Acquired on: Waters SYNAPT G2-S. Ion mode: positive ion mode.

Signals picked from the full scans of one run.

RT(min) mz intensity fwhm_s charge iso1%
8.28 136.062 2.2e2 3 - -
8.33 126.970 2.2e2 1 - -
8.34 104.008 2.1e2 2 - -
8.35 279.089 3.2e2 1 - -
8.36 115.957 2.7e2 1 - -
8.36 139.987 2.5e2 3 - -
8.36 396.541 3.0e2 1 - -
8.38 279.090 4.9e2 1 - -
8.39 97.969 3.6e2 1 - -
8.39 428.033 2.1e2 1 - -
8.42 396.537 4.7e2 1 - -
8.42 125.985 3.4e2 3 - -
8.42 411.516 2.5e2 3 - -
8.43 214.915 3.8e2 2 - -
8.45 137.986 4.4e2 3 - -
8.45 141.958 2.2e2 1 - -
8.45 102.012 2.1e2 2 - -
8.47 131.929 3.6e2 6 - -
8.47 136.062 2.5e2 2 - -
8.50 437.473 3.8e2 3 - -
8.50 891.060 2.4e2 5 - -
8.50 141.957 3.2e2 4 - -
8.50 100.956 2.5e2 3 - -
8.53 410.019 2.8e2 5 - -
8.54 113.963 5.1e2 3 - -
8.54 821.023 2.2e2 1 1 59
8.55 171.147 2.5e2 3 - -
8.57 136.062 3.2e2 1 - -
8.58 396.541 3.5e2 1 - -
8.58 412.015 2.8e2 2 - -
8.59 115.957 2.3e2 1 - -
8.60 214.915 2.4e2 3 - -
8.61 396.542 4.6e2 1 - -
8.61 411.516 4.4e2 2 - -
8.62 137.987 4.5e2 6 - -
8.62 125.985 2.7e2 3 - -
8.62 428.033 2.9e2 1 - -
8.63 410.020 2.5e2 1 - -
8.63 104.008 2.7e2 3 - -
8.64 141.958 2.6e2 2 - -
